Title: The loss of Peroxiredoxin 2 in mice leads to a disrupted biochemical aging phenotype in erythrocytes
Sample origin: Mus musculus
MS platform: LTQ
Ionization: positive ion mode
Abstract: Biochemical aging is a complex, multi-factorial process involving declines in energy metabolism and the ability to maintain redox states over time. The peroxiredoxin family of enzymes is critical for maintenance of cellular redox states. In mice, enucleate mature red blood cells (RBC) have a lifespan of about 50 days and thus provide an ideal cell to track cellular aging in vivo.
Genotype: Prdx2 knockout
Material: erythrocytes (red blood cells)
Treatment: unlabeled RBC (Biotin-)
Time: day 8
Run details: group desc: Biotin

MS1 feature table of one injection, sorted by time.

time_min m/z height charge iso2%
3.92 405.1 9.0e3 - -
3.92 347.0 8.0e3 - -
3.92 489.2 2.9e4 1 -
3.92 244.1 1.7e4 - -
3.92 328.1 1.4e4 - -
3.92 497.0 1.2e4 - -
3.92 346.1 1.2e4 - -
3.93 496.3 2.2e4 - -
3.93 306.0 1.5e4 - -
3.93 322.2 1.3e4 - -
3.93 348.1 1.2e4 - -
3.94 310.1 4.3e4 - -
3.95 319.9 2.3e4 - -
3.95 302.1 1.7e4 - -
3.95 320.9 1.6e4 - -
3.95 426.0 9.0e3 - -
3.95 318.9 1.6e4 - -
3.95 303.1 9.3e3 - -
3.96 227.1 3.6e4 - -
3.96 221.2 2.3e4 - -
3.96 333.1 8.3e3 - -
3.97 190.1 6.7e4 - -
3.97 172.3 5.4e4 - -
3.97 222.0 4.9e4 - -
3.97 511.4 4.2e4 - -
3.97 518.4 1.6e4 1 -
3.97 502.9 7.6e3 - -
3.97 471.1 4.9e4 1 11
3.97 238.1 1.3e4 - -
3.97 510.1 7.4e3 - -
3.98 218.0 6.0e4 - -
3.98 377.1 8.3e3 - -
3.99 434.3 8.7e3 - -
3.99 334.0 7.5e3 - -
4.00 394.5 2.4e4 - -
4.00 332.9 1.5e4 - -
4.00 144.2 1.2e4 - -
4.00 341.2 7.9e3 - -
4.00 334.2 7.3e3 - -
4.00 533.3 4.5e4 1 19
4.00 230.1 3.2e4 - -
4.00 224.0 3.0e4 - -
4.00 524.9 1.3e4 1 22
4.00 426.1 8.5e3 - -
4.00 540.2 8.0e3 - -
4.01 332.1 1.3e4 - -
4.02 540.5 2.8e4 - -
4.02 312.0 1.9e4 - -
4.02 263.1 1.3e4 - -
4.02 264.1 1.2e4 - -
4.02 483.9 8.6e3 - -
4.02 420.0 8.4e3 - -
4.03 312.3 1.2e4 - -
4.03 362.1 7.4e3 - -
4.03 411.3 1.9e4 - -
4.03 496.3 9.5e3 1 21
4.03 410.1 8.7e3 - -
4.04 301.1 1.6e4 - -
4.04 126.2 1.1e4 - -
4.04 495.8 7.7e3 - -
4.05 555.3 2.9e4 - -
4.05 556.0 2.3e4 - -
4.05 321.3 1.2e4 - -
4.05 562.2 2.0e4 - -
4.06 563.1 1.2e4 - -
4.06 474.6 9.3e3 - -
4.07 254.0 2.8e4 - -
4.07 274.0 1.4e4 - -
4.07 306.1 1.1e4 - -
4.07 353.4 7.4e3 - -
4.08 267.1 1.2e4 - -
4.08 947.0 1.1e4 1 -
4.08 577.4 3.0e4 - -
4.08 578.0 1.7e4 - -
4.08 336.8 1.3e4 - -
4.08 584.3 1.1e4 - -
4.08 400.1 7.3e3 - -
4.09 141.2 1.8e4 - -
4.09 336.3 1.4e4 - -
4.09 261.1 1.1e4 - -
4.10 332.2 2.5e4 - -
4.10 394.4 2.3e4 - -
4.10 946.1 2.2e4 - -
4.10 342.1 8.9e3 - -
4.10 450.2 8.5e3 - -
4.10 356.1 4.2e4 1 21
4.10 155.1 3.0e4 - -
4.10 237.1 1.7e4 - -
4.10 406.2 8.7e3 - -
4.11 333.2 1.1e4 - -
4.11 370.2 8.5e3 - -
4.12 606.5 2.0e4 - -
4.12 414.2 1.1e4 - -
4.12 345.5 1.0e4 - -
4.12 591.1 9.0e3 - -
4.13 328.1 1.8e4 - -
4.13 295.2 1.5e4 - -
4.13 460.7 8.3e3 - -
4.13 270.0 2.7e4 - -
4.13 287.0 1.4e4 - -
